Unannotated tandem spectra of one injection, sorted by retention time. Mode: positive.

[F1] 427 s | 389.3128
strong (>30%): 95.0913 121.1064 133.1052 135.1214 147.1227 149.1378 161.1369 165.0954 223.0684 225.0474 371.2972
medium (5-30%): 93.0741 105.0747 107.0906 109.1071 119.0928 145.1065 149.1021 159.1214 175.1528 177.1317 187.1525 201.1686 203.1496 215.1836 299.0677 321.2613 372.3037

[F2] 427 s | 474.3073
strong (>30%): 438.2926 474.3006
medium (5-30%): 131.0745 151.0801 165.0947 438.7900
weak (<5%): 103.0820 109.1057 121.1052 135.1219 149.1347 153.0691 157.1019 181.0827 201.0751 201.1012 209.0966 223.1336 230.1184 259.1421 389.2475 430.3007 438.2464 439.2920 447.2979 472.3383

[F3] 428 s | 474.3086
strong (>30%): 165.0960 438.2907 438.7919
medium (5-30%): 81.0762 95.0907 109.1083 121.1060 131.0759 133.1062 135.1214 145.1048 147.1220 149.1011 151.0813 174.0972 175.1172 175.1534 189.1304 201.1022 201.1673 205.1238 230.1225 259.1400 327.1794 353.1962 371.2409 439.2938 471.3445

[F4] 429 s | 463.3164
strong (>30%): 151.0804
medium (5-30%): 131.0756 152.0845 191.1098
weak (<5%): 123.0853 135.1209 149.1014 165.0961 177.0947 219.1481 327.1790 403.2349 447.2971 461.2741

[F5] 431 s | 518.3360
strong (>30%): 518.3299
medium (5-30%): 117.0951 491.2858 515.3290 515.3748 516.3790
weak (<5%): 103.0427 108.0931 131.0754 149.1383 157.1228 175.1345 184.0823 233.1825 371.2405 375.1996 433.2429 482.8218 489.3221 492.2992 515.2881 516.3304

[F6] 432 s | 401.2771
strong (>30%): 151.0805 191.1115
medium (5-30%): 135.1210 152.0845 177.0955 192.1143 205.1255
weak (<5%): 107.0905 121.1060 123.0850 133.1064 165.0948 189.0962

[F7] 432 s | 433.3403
strong (>30%): 255.2150 273.2245
medium (5-30%): 81.0773 107.0923 109.1069 123.0487 133.1082 135.1225 145.1052 147.1230 149.0660 149.1014 149.1372 150.1066 159.1213 161.1373 173.1359 175.1529 201.1672 215.1828 256.2180 257.2273 274.2278 357.2795 413.3428 415.3237 430.3236 433.3373

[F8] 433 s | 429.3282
strong (>30%): 149.1010 429.3219
medium (5-30%): 81.0773 95.0904 109.1082 115.0424 121.1056 123.0484 123.1229 133.1077 135.1208 145.1037 147.1217 149.1388 150.1055 151.0800 159.1216 161.1382 175.1522 191.1140 201.1699 255.2144 273.2249 413.3495 414.3457
weak (<5%): 189.1697 203.1844 251.2034

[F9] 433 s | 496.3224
strong (>30%): 155.0155
medium (5-30%): 98.9925 107.0918 116.0746 117.0601 117.0988 135.0891 159.1215 184.0781 331.1702 331.2065 345.2479 389.2145 467.3118 467.8193 479.3478 493.2994 494.3495

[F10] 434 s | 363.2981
strong (>30%): 123.0497
medium (5-30%): 95.0921 124.0546 137.0655 149.0643 163.0797
weak (<5%): 81.0755 83.0911 151.0812 177.0967

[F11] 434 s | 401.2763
strong (>30%): 151.0800 191.1107
medium (5-30%): 95.0912 107.0911 109.1053 121.1071 123.0860 135.1231 137.0659 147.1218 149.1355 152.0835 159.1212 161.1371 175.1546 176.0867 177.0961 205.1272 215.1853 257.2276 258.2345 385.3424
weak (<5%): 123.1214 150.0732 163.0793 189.0956 189.1678 255.2118

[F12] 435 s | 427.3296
strong (>30%): 151.0803 175.1165
medium (5-30%): 95.0919 109.1066 135.0853 135.1217 149.1009 152.0829 161.1013 187.1153 189.1318 191.1104
weak (<5%): 107.0912 119.0900 121.1081 123.0872 123.1241 133.1060 147.1225 149.1384 160.0918 165.0931 176.1175 177.0948 190.1332 205.1231 357.2359

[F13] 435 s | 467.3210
strong (>30%): 467.3161
medium (5-30%): 151.0795 317.2482 318.2507 465.3042
weak (<5%): 106.0692 149.0997 165.0978 261.1897 464.3062

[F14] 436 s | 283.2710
strong (>30%): 69.0762 81.0761 83.0915 93.0755 95.0913 97.0704 97.1066 107.0912 109.1071 121.1066 135.1218 149.1379 163.1536 177.1677
medium (5-30%): 79.0608 83.0560 111.0867 111.1232 123.1214 125.1002 136.1263 139.1159 153.1320 167.1486 181.1642 191.1836 205.1994 247.2457

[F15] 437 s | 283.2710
strong (>30%): 69.0766 79.0612 81.0760 83.0921 93.0758 95.0913 97.0707 97.1073 107.0910 109.1068 111.0860 121.1063 135.1221 139.1167 149.1378 163.1535
medium (5-30%): 67.0614 83.0554 105.0499 111.1226 122.1113 123.1220 125.1010 153.1338 167.1497 177.1693 191.1824 247.2470

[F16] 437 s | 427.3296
strong (>30%): 151.0804
medium (5-30%): 152.0839 191.1112 205.1266 339.2234
weak (<5%): 109.1072 123.0854 135.1228 165.0959 177.0962 357.2348

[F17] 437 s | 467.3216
strong (>30%): 467.3155
medium (5-30%): 317.2484
weak (<5%): 149.1014 151.0792 194.1322 318.2521 465.2988

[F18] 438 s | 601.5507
strong (>30%): 247.2463 265.2566 283.2672
medium (5-30%): 97.1071 121.1063 125.1011 129.0972 135.1220 139.1170 143.1113 149.1375 153.1323 157.1275 163.1530 167.1478 171.1430 177.1676 181.1635 185.1588 191.1840 195.1794 199.1739 209.1944 213.1892 227.2045 248.2497 266.2597 284.2700

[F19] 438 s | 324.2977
strong (>30%): 81.0762 95.0911 109.1062 306.2827
medium (5-30%): 62.0673 67.0614 69.0767 79.0606 83.0915 91.0604 93.0758 97.1068 98.0660 105.0753 107.0908 119.0910 121.1060 123.1221 133.1069 135.1222 137.1380 147.1224 149.1374 161.1373 245.2314 263.2386 307.2695 324.2942

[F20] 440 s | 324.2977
strong (>30%): 81.0760 95.0913 109.1065 306.2824
medium (5-30%): 62.0674 67.0611 69.0761 79.0606 83.0918 91.0603 93.0754 98.0661 105.0756 107.0911 119.0909 121.1064 123.1223 133.1060 135.1214 137.1367 147.1220 149.1372 161.1375 175.1521 186.2244 245.2297 263.2394 307.2690

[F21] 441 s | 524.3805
strong (>30%): 184.0775
medium (5-30%): 86.1024 104.1127 125.0056 131.0754 341.3068 489.3262
weak (<5%): 185.0823 258.1155 506.3625

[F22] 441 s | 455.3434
strong (>30%): 115.0421
medium (5-30%): 121.1085 147.1212 163.1540 167.0290 199.1411 363.2875 453.2718
weak (<5%): 89.0678 123.1207 135.1212 149.1021 161.1422 167.1144 173.1396 191.1110 364.2938 453.2400

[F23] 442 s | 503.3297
strong (>30%): 467.3113 503.3223
medium (5-30%): 131.0754 467.8102 468.3131 501.3568
weak (<5%): 103.0807 175.1368 181.0838 192.0468 194.1099 201.1022 223.1284 230.1237 259.1425 290.1735 331.2083 403.2302 447.2984 467.2550 468.8233 484.2894 500.3591 501.2898 501.4001

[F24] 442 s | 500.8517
strong (>30%): 131.0749 467.3114 467.8115
medium (5-30%): 117.0968 175.1393 192.0536 201.1010 389.2531 403.2317 443.2624 468.3171 497.3701 498.3685 499.2760
weak (<5%): 103.0800 118.0959 181.0872 247.1596 327.1830

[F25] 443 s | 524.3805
strong (>30%): 184.0781
medium (5-30%): 104.1127 185.0829 341.3052 489.3231 524.3729
weak (<5%): 86.1018 117.0972 125.0033 131.0775 258.1138

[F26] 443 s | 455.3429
strong (>30%): 115.0422
medium (5-30%): 95.0926 109.1046 123.1235 135.1201 149.0986 149.1375 151.0760 161.1367 165.0966 175.1530 205.1280 363.2893 453.2634

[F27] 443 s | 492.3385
strong (>30%): 131.0755
medium (5-30%): 87.0495 98.9903 103.0813 117.0970 165.0957 327.1806 385.2028 403.2337 461.2776

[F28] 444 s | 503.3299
strong (>30%): 467.3100 467.8131
medium (5-30%): 99.0862 103.0790 117.0938 131.0758 165.0956 175.1393 194.1093 201.1045 461.2686 468.3156 500.3783 501.3538
weak (<5%): 189.1161

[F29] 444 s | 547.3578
strong (>30%): 104.1123 117.0973 184.0783
medium (5-30%): 81.0753 87.0503 99.0846 103.0437 108.0908 137.1069 157.1269 175.1393 219.1227 236.0807 269.1917 317.1547 375.2009 389.2531 433.2458 487.2815 488.2871 491.2798 505.3212 508.3452 511.3351 518.3495 518.8414 544.3341 545.3449

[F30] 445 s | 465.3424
strong (>30%): 149.1022 165.0959 294.3215
medium (5-30%): 95.0919 109.1048 133.1076 149.1375 151.0809 151.1158 166.0988 189.1322 295.3199 312.3310 313.2129 315.2324 317.2496 381.2787 427.3623 448.3321 463.2869

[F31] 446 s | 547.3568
strong (>30%): 547.3491
medium (5-30%): 184.0789 375.2000 487.2859 545.3400
weak (<5%): 81.0389 87.0482 103.0444 104.1133 175.1402 236.0776 389.2538 518.3478 519.3564

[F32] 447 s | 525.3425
strong (>30%): 184.0777 525.3354
medium (5-30%): 104.1130 341.3072
weak (<5%): 117.0959 155.0147 185.0820 186.0847 313.2009 331.1746 383.1856 389.2154 447.2672 496.3343 496.8311 505.2968

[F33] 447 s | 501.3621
strong (>30%): 501.3572
medium (5-30%): 467.3114 499.3325 499.3779
weak (<5%): 87.0516 117.0608 117.0943 131.0754 165.0944 337.2815 413.3116 461.2613 467.8178 498.3413

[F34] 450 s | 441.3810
strong (>30%): 93.0755 95.0910 107.0908 109.1061 119.0912 121.1057 123.1220 133.1069 135.1220 147.1217 149.1371 159.1213 161.1373 163.1534 175.1536 177.1680 189.1682 201.1694 203.1833 215.1835 229.1983 247.2080 423.3662
medium (5-30%): 191.1838 219.1792 221.1950 424.3671 441.3762

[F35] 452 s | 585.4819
strong (>30%): 279.2357
medium (5-30%): 95.0911 97.1077 109.1054 121.1055 123.1217 131.0755 135.1207 137.1381 147.1232 149.1373 161.1365 177.1344 179.1459 217.2009 223.1719 235.2084 243.2161 253.2192 261.2242 262.2297 280.2395 297.2456 547.3435 567.4693 583.3614 583.8619
weak (<5%): 81.0764

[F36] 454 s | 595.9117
strong (>30%): 103.0452 117.0956 175.1371 233.1797 361.1839 403.3607 419.2268
medium (5-30%): 87.0497 115.0809 123.0496 131.0754 151.0800 157.1257 208.0641 255.1604 291.2170 303.1454 313.2003 337.2523 389.2471 457.3320 462.2743 477.2666 535.3088 562.3765 569.3855 592.3908 593.3436

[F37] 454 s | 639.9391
strong (>30%): 117.0952 131.0756 133.0911 165.0948 175.1366 233.1768 636.4235 636.9219 637.4172
medium (5-30%): 59.0601 87.0513 99.0870 115.0807 121.1050 157.1082 157.1284 158.0791 196.1384 293.2139 311.1541 313.2010 333.1501 391.1914 447.2937 507.2795 613.3942 613.9080 623.3599

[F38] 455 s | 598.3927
strong (>30%): 87.0499 103.0439 117.0965 123.0504 147.0705 157.1274 175.1374 313.2027 361.1850 389.2531 419.2297 477.2687 535.3134 593.3533 595.4578
medium (5-30%): 99.0863 108.0931 115.0824 157.1090 186.1264 205.1138 403.3598 447.3062 462.2658 569.3823 569.8865 595.2960 596.4612

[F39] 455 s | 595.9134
strong (>30%): 103.0441 117.0958 175.1380 233.1777 361.1823 419.2278 477.2658 535.3090 569.3820 593.3574
medium (5-30%): 87.0480 108.0908 123.0494 131.0742 147.0496 147.0722 157.1247 205.1117 255.1584 303.1460 344.1812 403.3610 421.3753 429.2931 447.2944 462.2742 517.3123 569.8813

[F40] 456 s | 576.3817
strong (>30%): 103.0427 117.0971 175.1398 276.0683 433.2454 547.3680 549.3295
medium (5-30%): 87.0484 99.0853 108.0911 115.0795 119.0728 131.0762 133.0651 157.1084 157.1271 161.0830 176.1429 214.0871 233.1785 313.2017 371.2420 375.2092 389.2542 491.2870 540.3593 547.8696 550.3232

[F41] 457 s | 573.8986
strong (>30%): 103.0445 117.0957 175.1385 276.0692 549.3253
medium (5-30%): 99.0859 108.0892 133.0654 157.1277 161.0868 169.0634 186.1289 201.0369 202.0570 214.0862 217.2001 233.1786 235.2112 244.0982 277.0696 313.2013 375.1996 389.2561 433.2416 491.2845 547.3697 547.8553 570.3808

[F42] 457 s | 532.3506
strong (>30%): 496.3334 532.3436
medium (5-30%): 131.0754 496.8349 497.3354
weak (<5%): 103.0804 132.0788 157.1107 175.1364 327.1753 389.2516 443.2573 447.2883 461.2679 467.3079 487.3297 497.8276

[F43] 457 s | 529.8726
strong (>30%): 131.0756 496.3342 496.8354
medium (5-30%): 117.0958 175.1362 201.1024 203.1140 313.2022 389.2560 461.2727 497.3338
weak (<5%): 103.0822 157.1072 189.1192 345.1928 403.2318 447.2970 467.3162 519.3113 528.3287

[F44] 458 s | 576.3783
strong (>30%): 576.3697
medium (5-30%): 276.0696
weak (<5%): 81.0758 87.0511 99.0862 103.0438 117.0960 131.0763 133.0662 157.1264 161.0851 169.0653 175.1344 186.1307 226.0865 233.1786 235.2086 253.2187 255.1605 313.2026 317.1598 331.2185 375.2021 433.2422 491.2838 547.3669 549.3263 573.3683

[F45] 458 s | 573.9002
strong (>30%): 117.0968 175.1374 276.0670
medium (5-30%): 99.0858 103.0447 108.0913 115.0807 133.0677 137.0984 156.0550 157.1069 157.1279 161.0870 214.0871 217.1988 226.0888 235.2110 253.2205 258.0587 317.1556 375.2001 389.2562 433.2452 491.2921 547.3649 547.8770 549.3299 571.3726

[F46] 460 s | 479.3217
strong (>30%): 479.3151
medium (5-30%): 187.0409 327.1946 395.2585
weak (<5%): 107.0906 135.1221 165.0954 175.1175 191.1104 233.0858 306.2829 315.2336 328.1982 396.2254 396.2575 461.3005

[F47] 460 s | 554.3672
strong (>30%): 87.0508 99.0860 117.0605 117.0958 175.1365 331.1736 389.2179 389.2480 447.2566 505.3035 525.3524 525.8483
medium (5-30%): 101.0781 131.0765 157.1273 175.1008 233.1756 371.2490 448.2630 487.3268 493.9903 518.3422

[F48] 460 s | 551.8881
strong (>30%): 99.0839 117.0596 117.0966 131.0735 175.1366 233.1785 331.2136 389.2161 389.2498 447.2576 525.3487 525.8596
medium (5-30%): 87.0496 89.0640 115.0820 157.1089 313.2036 331.1784 371.2412 505.3217 518.3412 526.3562

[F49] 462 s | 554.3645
strong (>30%): 117.0611 117.0963 131.0770 175.1374 331.2152 389.2177 389.2602 447.2592 448.2582 505.2953 525.3530 525.8598
medium (5-30%): 87.0501 115.0789 331.1864 371.2432 517.3010

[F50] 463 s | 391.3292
strong (>30%): 123.0490 149.0646
medium (5-30%): 83.0926 97.1081 109.1071 124.0541 133.1067 137.0650 163.0786 177.0957
weak (<5%): 164.0868

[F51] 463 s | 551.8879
strong (>30%): 115.0848 117.0612 117.0950 157.1072 175.1369 389.2207 447.2531 447.2899 505.3013 525.3554
medium (5-30%): 115.9684 139.1140 157.1282 331.1743 369.3385

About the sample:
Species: Mus musculus
MS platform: impact
Sample: health: healthy; material: feces; time: day 28 post-infection; treatment: uninfected control; infection phase: post; method: LC-MS C18 positive ESI, maXis Impact; extract: 50% methanol; latitude and longitude as deposited: 32.84 N, 117.26 W
Tags: Chagas, fecal, Trypanosoma cruzi
